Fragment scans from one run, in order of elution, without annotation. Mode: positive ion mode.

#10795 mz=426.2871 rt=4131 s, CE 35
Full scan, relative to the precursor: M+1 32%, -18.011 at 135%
<peaks>
    198.9750,45
    339.3286,50
    355.3197,66
    365.9278,43
    384.8742,69
    408.3691,100
    409.4539,47
</peaks>

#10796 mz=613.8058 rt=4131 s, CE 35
<peaks>
    445.3678,19
    446.5671,100
    564.2907,69
</peaks>

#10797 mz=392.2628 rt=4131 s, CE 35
<peaks>
    150.1017,85
    166.8778,11
    253.0565,21
    273.2910,56
    279.0865,18
    283.0089,28
    303.9205,36
    311.2952,16
    333.0518,17
    343.2290,25
    347.9854,57
    357.8897,40
    374.2010,100
    375.3072,21
    383.1231,56
</peaks>

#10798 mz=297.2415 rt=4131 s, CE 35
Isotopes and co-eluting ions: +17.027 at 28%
<peaks>
    121.0595,2
    183.0806,3
    195.0510,3
    203.0231,4
    239.1954,8
    261.2712,6
    279.1510,100
</peaks>

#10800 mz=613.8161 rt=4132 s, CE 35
<peaks>
    379.2455,26
    382.3133,53
    396.8162,29
    455.4413,32
    465.2162,38
    509.3592,18
    596.3986,100
</peaks>

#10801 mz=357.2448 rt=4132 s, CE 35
<peaks>
    189.2275,3
    244.9975,2
    280.2151,4
    311.3388,6
    321.1655,5
    339.3173,100
</peaks>

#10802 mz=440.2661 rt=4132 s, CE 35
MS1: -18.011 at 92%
<peaks>
    197.0114,100
    294.3976,38
    398.6173,35
    399.2752,38
    403.2142,80
</peaks>

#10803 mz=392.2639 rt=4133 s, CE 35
<peaks>
    149.0430,100
    150.0384,22
    167.0067,28
    188.8392,11
    209.0070,33
    246.9414,22
    261.0293,36
    267.0396,48
    276.2157,24
    279.0236,37
    280.1846,75
    289.3422,25
    333.9981,30
    373.7751,17
    375.0697,38
</peaks>

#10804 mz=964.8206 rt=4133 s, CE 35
<peaks>
    479.1845,100
</peaks>

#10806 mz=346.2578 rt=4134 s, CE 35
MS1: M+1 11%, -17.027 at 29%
<peaks>
    120.0955,14
    147.0200,56
    155.0051,70
    163.1975,6
    165.0053,11
    173.1027,10
    183.1948,7
    189.0199,13
    206.9035,24
    254.2266,9
    262.3069,11
    269.0549,7
    275.1104,100
    287.3443,9
    293.1165,58
    305.2909,16
    309.9129,30
    311.3890,28
    315.2455,13
    329.3102,64
</peaks>

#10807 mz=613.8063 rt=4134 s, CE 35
<peaks>
    443.4110,32
    473.3773,33
    509.0427,29
    509.6963,56
    550.0318,97
    577.6030,100
</peaks>

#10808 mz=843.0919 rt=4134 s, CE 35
<peaks>
    255.1576,21
    261.3036,16
    289.3359,38
    597.3072,20
    753.7412,100
    757.8093,26
    758.7280,21
</peaks>

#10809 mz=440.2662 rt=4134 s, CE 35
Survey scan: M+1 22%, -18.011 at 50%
<peaks>
    137.0214,46
    139.0630,23
    141.1127,17
    173.1054,12
    179.0703,30
    183.0030,10
    185.0470,8
    189.1819,16
    211.2135,29
    223.2611,12
    246.8969,8
    252.8497,12
    256.1400,39
    270.9618,65
    277.2394,21
    307.2457,47
    339.0963,31
    353.1122,60
    353.7388,19
    359.2192,11
    365.9216,9
    370.0168,24
    379.3132,35
    391.2939,29
    399.2920,93
    403.4426,43
    404.7843,15
    407.3432,35
    413.0819,14
    421.3106,20
    422.3894,100
    423.4314,49
</peaks>

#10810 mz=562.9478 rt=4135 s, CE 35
<peaks>
    229.2506,8
    283.3617,8
    308.4044,5
    319.4656,13
    498.7060,18
    540.4459,100
</peaks>

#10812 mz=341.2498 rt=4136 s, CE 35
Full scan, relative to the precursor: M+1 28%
<peaks>
    189.0787,3
    239.0669,3
    307.3148,9
    325.2805,100
</peaks>

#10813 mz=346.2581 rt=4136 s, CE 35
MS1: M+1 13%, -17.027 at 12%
<peaks>
    121.0677,16
    159.1836,44
    181.0988,22
    186.1621,26
    193.1158,12
    221.0595,17
    223.1269,36
    225.0437,39
    252.8764,71
    255.2274,27
    279.3155,14
    310.0474,21
    310.8599,42
    317.6621,26
    323.8051,35
    328.1122,100
    329.1124,28
</peaks>

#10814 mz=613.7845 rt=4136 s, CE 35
<peaks>
    345.4976,21
    576.8927,100
    596.5480,49
</peaks>

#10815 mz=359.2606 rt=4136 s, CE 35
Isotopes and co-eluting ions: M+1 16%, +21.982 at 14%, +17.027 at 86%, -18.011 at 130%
<peaks>
    180.8876,12
    222.9270,6
    225.1253,9
    251.1282,27
    272.8654,6
    315.1105,27
    315.8428,9
    323.2131,23
    341.2617,100
</peaks>

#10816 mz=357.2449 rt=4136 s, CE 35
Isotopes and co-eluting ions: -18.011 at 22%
<peaks>
    245.2496,3
    263.1832,5
    283.2629,2
    297.2578,3
    321.2350,3
    339.3079,100
    340.3030,6
    341.4052,4
</peaks>

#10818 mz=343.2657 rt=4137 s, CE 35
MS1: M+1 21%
<peaks>
    272.7526,2
    307.2038,6
    325.3366,100
</peaks>

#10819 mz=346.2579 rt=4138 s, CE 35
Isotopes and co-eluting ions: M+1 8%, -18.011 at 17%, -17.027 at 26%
<peaks>
    164.9274,25
    167.0125,55
    179.1526,58
    194.7758,16
    211.2595,17
    214.0717,85
    219.2522,42
    261.2531,22
    261.9508,9
    292.9371,48
    304.3486,12
    315.1042,100
    326.3051,98
</peaks>

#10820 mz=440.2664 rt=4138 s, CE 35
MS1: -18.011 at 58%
<peaks>
    173.2207,24
    243.0583,8
    387.2513,55
    405.3448,18
    421.3822,100
    422.1818,18
    423.2078,35
</peaks>

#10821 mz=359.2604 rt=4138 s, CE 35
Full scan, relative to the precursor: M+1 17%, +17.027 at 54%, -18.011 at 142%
<peaks>
    120.9994,2
    183.0457,2
    186.9140,2
    206.1156,4
    211.0365,2
    223.0591,4
    243.1670,2
    251.2240,16
    275.7049,2
    285.0412,4
    313.3329,4
    315.2011,3
    318.0538,3
    330.9673,3
    341.2786,100
    344.2682,2
</peaks>

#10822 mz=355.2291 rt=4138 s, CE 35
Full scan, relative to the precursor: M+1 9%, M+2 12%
<peaks>
    245.2002,3
    263.3260,2
    315.6571,2
    321.2577,5
    339.2904,100
</peaks>

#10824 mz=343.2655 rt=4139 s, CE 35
<peaks>
    240.7648,3
    307.3028,7
    325.2714,100
</peaks>

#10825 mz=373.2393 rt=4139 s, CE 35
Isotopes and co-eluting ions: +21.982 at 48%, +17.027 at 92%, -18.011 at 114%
<peaks>
    147.1009,6
    167.2096,3
    170.9043,5
    199.1405,7
    208.1051,3
    251.0199,9
    281.1778,2
    319.1334,4
    327.1010,5
    328.2659,9
    329.2116,5
    338.1488,4
    342.1236,2
    345.1844,5
    355.2521,100
</peaks>

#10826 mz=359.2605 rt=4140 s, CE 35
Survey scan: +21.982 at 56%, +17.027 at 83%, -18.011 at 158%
<peaks>
    247.2158,4
    251.2874,13
    265.1753,4
    310.3075,6
    323.2275,5
    341.2151,100
    341.8790,5
</peaks>

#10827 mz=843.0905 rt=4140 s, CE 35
<peaks>
    806.2396,100
</peaks>

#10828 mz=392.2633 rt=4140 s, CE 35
<peaks>
    112.9367,8
    122.9651,24
    149.0401,100
    149.8242,6
    150.9899,8
    158.8169,12
    167.9284,34
    176.1661,7
    207.0802,4
    208.0507,5
    227.2625,11
    247.1620,4
    259.1905,17
    260.2875,4
    261.3174,14
    277.1527,8
    278.7743,29
    279.9451,39
    333.8232,16
    343.1447,36
    356.0806,11
    361.0903,7
    374.2502,18
    375.0330,8
</peaks>

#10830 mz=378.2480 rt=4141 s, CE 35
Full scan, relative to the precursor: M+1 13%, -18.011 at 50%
<peaks>
    123.0539,7
    141.0826,17
    144.8382,29
    151.0587,23
    152.9652,7
    155.0132,9
    156.8048,8
    163.0050,6
    165.1624,9
    180.9688,9
    188.9935,6
    190.9739,8
    195.1264,33
    198.9774,8
    207.2223,20
    216.7732,7
    219.2474,10
    223.0212,11
    225.2442,12
    227.2455,10
    239.1638,10
    247.2200,15
    266.2004,7
    279.1475,17
    289.0985,23
    290.1545,7
    291.1247,11
    304.0732,6
    309.2389,9
    316.2237,6
    337.3572,8
    342.9334,88
    347.1919,27
    360.2895,100
    361.0847,63
    368.7739,18
</peaks>

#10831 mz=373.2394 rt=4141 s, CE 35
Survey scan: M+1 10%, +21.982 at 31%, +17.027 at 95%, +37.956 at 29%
<peaks>
    147.1172,3
    161.2003,3
    163.0843,7
    167.2170,5
    169.1397,3
    172.8575,2
    177.1131,2
    180.9398,4
    185.0545,8
    207.1804,3
    231.1369,3
    242.7415,15
    251.2967,5
    257.1545,3
    281.2596,4
    291.1082,2
    305.8834,3
    307.3813,3
    309.3050,8
    324.1465,6
    327.0147,17
    327.6728,5
    329.0806,10
    337.1385,18
    355.1857,100
</peaks>

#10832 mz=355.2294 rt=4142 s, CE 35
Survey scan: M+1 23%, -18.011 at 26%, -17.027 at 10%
<peaks>
    132.9818,2
    221.0927,4
    240.1127,3
    243.2708,2
    252.2246,3
    257.1784,5
    261.2507,6
    267.1974,2
    295.2298,4
    313.2198,2
    313.9280,14
    319.3886,5
    327.1042,3
    337.2845,100
    338.1624,3
</peaks>

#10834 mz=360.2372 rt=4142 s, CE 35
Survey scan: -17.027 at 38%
<peaks>
    123.0336,5
    159.1810,3
    164.9965,3
    168.9727,3
    175.1492,21
    177.1763,8
    181.0872,9
    183.2219,8
    193.1576,7
    200.9601,15
    203.2337,11
    205.0663,4
    209.1251,4
    217.2462,8
    221.1777,3
    229.2468,11
    230.9948,10
    235.1152,8
    237.1527,10
    238.9496,4
    248.1097,15
    249.2531,6
    252.2863,8
    265.3112,8
    276.7979,3
    279.1286,3
    283.3527,4
    285.0257,14
    289.1476,47
    297.2125,15
    311.0777,53
    318.9599,4
    324.7358,45
    328.9194,5
    342.3152,100
    343.1453,45
</peaks>

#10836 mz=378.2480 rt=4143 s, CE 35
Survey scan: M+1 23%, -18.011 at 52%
<peaks>
    110.8937,4
    125.0737,5
    132.9406,9
    136.9503,4
    141.0043,15
    148.9918,20
    151.1095,3
    152.8496,13
    157.0829,8
    160.9415,10
    165.1848,11
    169.0341,3
    174.9499,3
    180.2263,12
    181.1666,5
    184.8873,19
    187.0003,4
    193.1452,3
    197.1659,11
    208.1326,9
    212.9264,5
    216.9184,13
    219.0725,7
    223.1076,3
    229.1331,29
    239.1971,13
    287.2434,3
    288.9891,9
    311.1629,11
    315.2928,4
    323.8560,4
    331.1655,3
    346.6656,5
    347.3227,3
    360.3700,100
    361.2957,23
</peaks>

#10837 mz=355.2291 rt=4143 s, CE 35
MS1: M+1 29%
<peaks>
    112.9570,3
    189.0515,3
    201.1804,3
    225.9131,2
    239.0139,4
    261.2281,16
    283.1399,4
    295.2827,12
    297.0129,3
    313.9165,32
    337.2938,100
</peaks>

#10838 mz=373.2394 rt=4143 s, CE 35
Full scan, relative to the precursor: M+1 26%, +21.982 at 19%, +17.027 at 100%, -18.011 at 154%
<peaks>
    116.9165,2
    175.0696,4
    197.0143,3
    236.9004,3
    242.7441,3
    263.2277,5
    280.9926,14
    292.9750,3
    302.0732,4
    309.2317,7
    319.3042,3
    327.3842,12
    337.0407,7
    337.8689,2
    355.0915,100
    355.7820,4
</peaks>

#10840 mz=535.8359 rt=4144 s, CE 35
<peaks>
    422.0559,23
    423.2819,100
    499.5121,82
    517.8917,35
</peaks>

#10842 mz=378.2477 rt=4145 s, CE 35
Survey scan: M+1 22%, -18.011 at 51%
<peaks>
    110.9831,34
    121.0281,27
    134.9528,47
    137.1117,47
    148.8516,31
    183.1155,24
    190.0021,48
    239.2583,68
    329.0190,71
    335.8588,51
    342.6525,45
    360.0304,100
    360.6609,65
</peaks>

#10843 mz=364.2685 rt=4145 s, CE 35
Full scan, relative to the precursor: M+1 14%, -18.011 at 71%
<peaks>
    114.9341,8
    120.9813,22
    123.1526,14
    141.1141,19
    162.1696,7
    183.0933,20
    193.1762,16
    201.1172,7
    241.2046,100
    243.2928,12
    277.1117,25
    286.8907,34
    294.3564,33
    295.1383,7
    311.3293,24
    318.2177,10
    320.3215,12
    323.1578,9
    328.3827,69
    329.3567,62
    346.2373,82
    347.3829,71
</peaks>

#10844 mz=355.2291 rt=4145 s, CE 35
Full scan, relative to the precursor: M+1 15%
<peaks>
    147.1056,3
    157.1231,3
    243.1291,5
    259.2835,3
    267.1745,3
    295.3091,3
    313.8581,18
    319.3456,3
    327.0516,4
    337.2386,100
</peaks>

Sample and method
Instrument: LTQ-FT (Thermo Fisher Scientific)
Sample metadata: blank injection
Data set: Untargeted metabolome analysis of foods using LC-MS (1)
